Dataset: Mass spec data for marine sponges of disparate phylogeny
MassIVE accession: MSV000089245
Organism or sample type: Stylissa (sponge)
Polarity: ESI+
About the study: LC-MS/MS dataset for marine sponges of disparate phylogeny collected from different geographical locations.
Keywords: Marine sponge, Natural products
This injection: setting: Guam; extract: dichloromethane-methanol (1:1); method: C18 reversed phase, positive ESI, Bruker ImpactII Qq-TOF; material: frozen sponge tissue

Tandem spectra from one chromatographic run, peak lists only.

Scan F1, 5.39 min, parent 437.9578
large (above 25% of base peak): m/z 110.071 126.065 138.065 405.932
medium (5-25%): m/z 112.050 139.068 155.092 251.847 403.933 407.930 437.958
small (below 5%): m/z 70.065 84.044 96.044 96.054 98.070 111.074 112.086 127.068 137.081 152.081 156.095 181.071 213.955 249.850 253.844 292.873 294.871 324.004 404.936 406.934 422.731 423.232 427.723 435.275 435.960

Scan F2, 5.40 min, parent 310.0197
large (above 25% of base peak): m/z 94.028 229.118
medium (5-25%): m/z 95.032 146.070 175.097 187.097 199.097 241.119 249.849 251.847 253.845 258.145 275.172
small (below 5%): m/z 96.055 122.071 134.071 145.075 157.075 158.071 160.086 163.097 170.070 172.083 182.070 185.081 188.100 200.099 212.092 221.854 223.852 224.092 228.111 230.121 242.121 301.151 310.020

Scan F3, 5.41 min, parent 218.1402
large (above 25% of base peak): m/z 218.140
medium (5-25%): m/z 86.096
small (below 5%): m/z 195.611

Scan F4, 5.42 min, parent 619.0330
large (above 25% of base peak): m/z 199.097 229.118 241.118 258.145 617.035 619.033
medium (5-25%): m/z 134.070 146.071 163.097 175.097 187.098 217.118 224.092 230.122 242.122 259.148 339.167 368.193 506.987 508.985 510.985 540.006
small (below 5%): m/z 84.056 96.055 191.103 228.110 246.145 275.173 351.165 369.196 393.970 455.987 475.993 477.987 509.988 558.016

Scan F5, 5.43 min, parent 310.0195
large (above 25% of base peak): m/z 94.028 229.119
medium (5-25%): m/z 95.032 96.055 146.071 175.097 187.097 199.097 241.119 249.849 251.847 253.845 258.145
small (below 5%): m/z 111.055 122.071 134.071 138.065 145.076 160.086 163.097 170.071 172.085 182.070 185.081 200.099 212.092 217.119 223.852 224.092 228.111 230.122 242.121 275.172 301.151 308.013 310.015

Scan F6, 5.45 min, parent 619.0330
large (above 25% of base peak): m/z 229.119 241.119 258.146 617.037 619.034
medium (5-25%): m/z 96.055 134.070 146.071 163.097 175.097 187.097 199.097 207.054 224.092 230.122 242.123 246.146 259.148 339.166 351.168 368.194 393.970 413.975 415.972 455.988 475.993 477.991 506.987 508.985 510.984 540.006 558.016
small (below 5%): m/z 217.120 275.172 331.954

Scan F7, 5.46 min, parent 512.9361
large (above 25% of base peak): m/z 165.113 233.070 245.070 262.096 510.940 512.937
medium (5-25%): m/z 123.091 135.066 136.074 137.082 163.097 164.104 166.116 203.048 213.077 227.059 230.104 231.088 246.073 259.130 260.113
small (below 5%): m/z 110.071 120.056 136.050 148.086 149.082 153.076 161.082 162.088 185.082 215.060 234.072 247.067 251.847 263.099 288.075

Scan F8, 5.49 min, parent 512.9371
large (above 25% of base peak): m/z 165.113 231.087 233.070 245.070 260.114 262.097 510.945 512.938
medium (5-25%): m/z 100.050 120.055 123.091 135.066 136.050 136.073 137.082 148.086 149.082 162.089 164.105 166.116 176.105 185.082 203.048 213.076 227.059 229.071 230.103 232.091 243.087 246.073 261.117
small (below 5%): m/z 153.077 163.097 189.065 234.072 241.075

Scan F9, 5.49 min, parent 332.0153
large (above 25% of base peak): m/z 171.939 173.937 249.849 251.847
medium (5-25%): m/z 94.028 135.066 138.066 146.069 163.072 185.081 188.965 190.964 192.085 198.082 200.965 202.963 221.854 223.854 225.110 237.037 238.036 253.845 278.104 332.017
small (below 5%): m/z 120.055 134.071 137.082 143.944 145.943 174.941 180.087 183.074 211.061 231.035 232.037 246.097

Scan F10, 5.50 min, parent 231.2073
large (above 25% of base peak): m/z 231.208
medium (5-25%): m/z 96.080 222.201 223.192 229.193
small (below 5%): m/z 136.112 137.119 210.185

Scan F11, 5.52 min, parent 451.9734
large (above 25% of base peak): m/z 126.066 259.106 307.006 309.003 338.024 340.022 417.950 419.948 421.946
medium (5-25%): m/z 96.055 120.055 135.066 137.082 152.081 176.081 199.100 202.060 244.082 296.002 298.001 339.028 341.025 358.896 387.923 418.953 420.951 451.975
small (below 5%): m/z 110.060 128.081 167.050 252.984 254.982 260.109 308.007 385.924 422.949

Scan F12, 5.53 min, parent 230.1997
large (above 25% of base peak): m/z 230.200
small (below 5%): m/z 96.081 210.184 222.184 222.201 223.191

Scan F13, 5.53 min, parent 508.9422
large (above 25% of base peak): m/z 149.081 175.097 176.105 231.087 241.075 260.113 506.939 508.943
medium (5-25%): m/z 110.071 120.056 134.071 135.066 137.081 147.066 148.073 162.089 163.097 165.113 177.111 185.081 189.065 197.038 199.053 213.077 227.060 229.074 230.103 232.091 233.069 239.060 242.078 243.086 245.070 256.089 258.101 262.096

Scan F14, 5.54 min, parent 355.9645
large (above 25% of base peak): m/z 249.849 251.847 253.845 269.840
medium (5-25%): m/z 171.939 173.936 208.954 221.854 222.032 223.031 223.853 225.852 252.851 267.843 271.838 278.103 293.980 354.003
small (below 5%): m/z 146.949 188.925 250.853 251.958 268.873 313.992 315.990 333.995 336.001

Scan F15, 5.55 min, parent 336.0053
large (above 25% of base peak): m/z 249.849 251.847 253.845 278.103
medium (5-25%): m/z 94.029 185.082 221.854 223.852 225.851 252.851 279.106
small (below 5%): m/z 111.066 122.071 134.071 146.071 162.066 171.939 173.936 175.098 194.843 196.841 198.839 204.088 211.061 227.103 230.102 236.082 242.103 244.130 250.108 250.853 254.848 277.095 290.104 320.125 336.006

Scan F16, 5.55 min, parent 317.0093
large (above 25% of base peak): m/z 120.055 171.939 173.937 183.076 249.849 251.847 253.845
medium (5-25%): m/z 94.028 121.061 131.060 135.066 137.082 144.952 146.065 146.950 147.055 150.077 159.055 162.077 169.079 175.050 175.072 176.081 177.077 187.050 188.965 190.963 217.071 222.032 223.031 223.852 246.098 266.876 268.874 270.872 308.125

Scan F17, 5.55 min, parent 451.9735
large (above 25% of base peak): m/z 126.066 259.106 307.006 309.004 338.024 340.022 417.951 419.948 421.947
medium (5-25%): m/z 96.056 120.055 135.066 137.082 152.081 176.081 202.061 244.083 296.002 298.001 339.027 341.025 358.896 387.922 418.953 420.951 451.975
small (below 5%): m/z 110.059 128.082 167.050 199.100 252.984 260.109 305.998 308.006 385.924 422.949

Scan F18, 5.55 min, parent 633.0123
large (above 25% of base peak): m/z 137.082 246.098 365.147 631.016 633.014
medium (5-25%): m/z 120.055 135.066 162.077 176.081 187.049 203.091 217.072 229.072 245.091 247.101 292.129 308.125 320.125 321.128 324.008 326.007 337.152 353.147 366.150 382.173 443.057 445.056
small (below 5%): m/z 294.982 308.014 310.012 336.121 338.155 398.034 400.034 415.062 431.056

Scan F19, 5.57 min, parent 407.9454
large (above 25% of base peak): m/z 138.066 155.092 405.934
medium (5-25%): m/z 96.044 126.066 139.068 140.081 157.108 181.071 183.087 251.847
small (below 5%): m/z 68.049 70.065 97.076 98.060 110.071 112.087 113.071 115.086 123.055 127.097 139.097 156.095 249.850 253.846

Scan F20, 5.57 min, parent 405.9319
large (above 25% of base peak): m/z 138.066 155.092 405.933
medium (5-25%): m/z 96.044 126.066 139.068 181.071 403.934
small (below 5%): m/z 68.050 70.065 85.076 97.076 110.071 112.087 113.071 127.097 140.081 156.094 157.108 183.087 249.849 251.847 253.845

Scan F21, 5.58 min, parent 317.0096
large (above 25% of base peak): m/z 94.028 120.055 146.064 162.077 171.939 173.936 183.076 188.965 190.963 222.032 223.031 249.849 251.847 253.845
medium (5-25%): m/z 121.062 131.059 135.066 137.081 143.944 145.959 147.957 150.077 159.054 160.061 169.079 176.081 177.077 187.049 200.965 223.852 246.098 262.140 266.876 268.874 270.872 308.125

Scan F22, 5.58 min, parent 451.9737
large (above 25% of base peak): m/z 126.066 259.106 307.005 309.003 338.024 340.022 417.951 419.949 421.947
medium (5-25%): m/z 96.056 110.059 120.055 135.066 137.081 152.081 176.082 202.060 244.083 260.109 296.003 298.001 339.027 341.025 358.895 387.922 418.954 420.952
small (below 5%): m/z 127.069 199.101 252.984 254.982 258.098 305.998 308.004 310.007 451.975

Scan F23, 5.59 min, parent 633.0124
large (above 25% of base peak): m/z 137.082 246.098 365.147 631.016 633.014
medium (5-25%): m/z 120.055 135.066 162.077 176.081 202.084 217.071 229.071 245.090 253.992 294.983 296.981 308.014 320.125 324.009 326.007 337.152 353.147 398.036 400.034 415.063 417.060 431.057 433.056 443.057 445.055
small (below 5%): m/z 122.071 255.991 291.122 310.013 321.128 366.149

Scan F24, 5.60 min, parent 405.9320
large (above 25% of base peak): m/z 138.066 155.092 405.933
medium (5-25%): m/z 68.050 96.044 126.066 139.068 181.071 403.935
small (below 5%): m/z 70.065 85.076 110.071 113.071 127.097 140.080 156.095 157.107 249.849 251.847 253.846

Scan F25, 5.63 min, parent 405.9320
large (above 25% of base peak): m/z 138.066 155.092 405.933
medium (5-25%): m/z 96.044 126.066 139.068 181.071 403.935
small (below 5%): m/z 68.049 70.065 110.071 113.071 127.097 156.095 249.849 251.847 253.845

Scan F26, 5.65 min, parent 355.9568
large (above 25% of base peak): m/z 187.107
medium (5-25%): m/z 109.076 122.071 127.086 142.086 169.096 171.939 173.937 249.849 251.847 253.846 326.007 355.957
small (below 5%): m/z 82.065 134.071 188.110 238.963 268.874 317.985 324.009 353.959

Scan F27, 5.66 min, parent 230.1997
large (above 25% of base peak): m/z 230.200
small (below 5%): m/z 96.081 202.186 222.185

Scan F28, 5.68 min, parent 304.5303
large (above 25% of base peak): m/z 83.049 199.097 229.119
medium (5-25%): m/z 84.053 96.055 146.071 158.071 160.086 170.070 172.083 175.097 182.071 185.082 187.097 224.093 230.120 241.119 251.848 258.145 275.172

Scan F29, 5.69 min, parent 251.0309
large (above 25% of base peak): m/z 141.071 251.028
medium (5-25%): m/z 91.053 103.052 115.052 117.068 148.109 188.041 189.041 223.071 228.002 229.000 230.000 236.079
small (below 5%): m/z 77.037 102.045 104.059 118.039 119.046 120.055 121.062 126.054 127.074 133.026 149.057 181.061 181.969 183.967 195.077 207.077 211.979 213.977 220.988 221.986 224.078 237.086

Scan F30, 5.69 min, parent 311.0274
large (above 25% of base peak): m/z 122.069 171.936 173.934
medium (5-25%): m/z 94.027 96.054 98.069 134.069 136.084 139.095 143.941 145.939 148.084 152.084 165.074 172.939 225.060 226.060 231.131 277.183 303.162 311.023
small (below 5%): m/z 80.048 110.069 116.069 160.084 174.937 177.110 189.110 201.110 219.131 238.051 239.050 243.131 248.158 260.157 304.165

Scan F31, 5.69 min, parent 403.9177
large (above 25% of base peak): m/z 136.048 138.064 153.074 155.090
medium (5-25%): m/z 68.049 94.027 96.043 126.064 137.051 154.076 179.053 181.069 249.845 251.843 253.841 374.885 401.913 403.916
small (below 5%): m/z 69.007 86.034 93.043 109.037 110.069 111.053 112.049 127.095 139.066 156.093 180.055 223.848 243.072 321.988 323.987 372.887 376.883 386.885

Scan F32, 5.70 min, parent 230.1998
large (above 25% of base peak): m/z 230.197
small (below 5%): m/z 96.079 210.182 222.181

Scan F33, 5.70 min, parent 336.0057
large (above 25% of base peak): m/z 94.027 171.936 173.934 249.846 251.843 253.841
medium (5-25%): m/z 122.069 137.080 143.942 145.940 146.069 174.937 175.095 185.079 221.851 223.849 225.848 229.115 251.028 252.846 277.091 278.099 317.005
small (below 5%): m/z 96.054 111.065 134.069 148.084 172.939 183.074 196.839 211.057 227.100 258.142 276.081 279.102 318.006

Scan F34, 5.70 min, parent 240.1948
large (above 25% of base peak): m/z 238.211 240.192
medium (5-25%): m/z 96.079 162.124 194.187 217.189 222.181 229.207 231.186
small (below 5%): m/z 112.073 136.109 195.189 224.197 229.189 230.197 237.203

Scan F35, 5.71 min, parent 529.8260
large (above 25% of base peak): m/z 529.819
medium (5-25%): m/z 70.064 86.095
small (below 5%): m/z 112.085 113.069 115.084 183.146 185.100 195.110 201.119 211.140 212.137 229.115 237.131 253.161 254.158 270.189 302.183 308.191 311.171 336.714 359.698 393.231 401.768 473.281 481.316 506.313

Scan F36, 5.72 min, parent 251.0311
large (above 25% of base peak): m/z 141.069 188.038 189.037 228.997
medium (5-25%): m/z 77.036 91.051 102.043 103.051 104.058 115.050 117.066 118.037 119.044 121.060 126.052 133.024 148.107 207.073 219.985 220.984 223.068 227.998 229.996 236.075 237.082 237.200
small (below 5%): m/z 120.053 181.059 181.967 183.963 195.074 204.053 208.081 211.976 221.982 224.074

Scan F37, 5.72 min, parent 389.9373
large (above 25% of base peak): m/z 122.067
medium (5-25%): m/z 80.047 110.067 123.070 139.093
small (below 5%): m/z 96.052 122.151 124.082 141.109 165.071 249.841 251.839 253.837 387.928

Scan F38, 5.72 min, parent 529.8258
large (above 25% of base peak): m/z 70.063 86.094 112.083 183.142 211.137 254.153
medium (5-25%): m/z 115.083 122.067 185.097 195.107 201.116 212.133 229.111 237.126 253.157 270.185 302.180 302.680 308.187 311.018 311.166 359.692 393.224 401.761 402.262 439.241 481.312 506.305

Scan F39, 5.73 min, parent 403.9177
large (above 25% of base peak): m/z 136.046 138.061 153.072 155.087
medium (5-25%): m/z 68.047 94.026 126.062 154.074 179.050 181.066 249.841 251.839 253.838 374.880 401.907
small (below 5%): m/z 86.033 93.042 96.041 109.036 110.067 111.052 112.047 127.094 137.049 139.064 153.108 155.123 171.933 173.931 223.846 321.983 372.880 376.878 386.880

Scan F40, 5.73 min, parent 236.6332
large (above 25% of base peak): m/z 117.066 136.107
medium (5-25%): m/z 79.052 81.067 84.078 91.051 93.067 95.082 96.077 105.067 107.082 110.093 115.050 116.058 118.069 129.065 131.080 135.099 137.111 141.065 143.080 152.033 152.138 169.095 185.126 222.178 224.193
small (below 5%): m/z 95.046 128.057 231.183
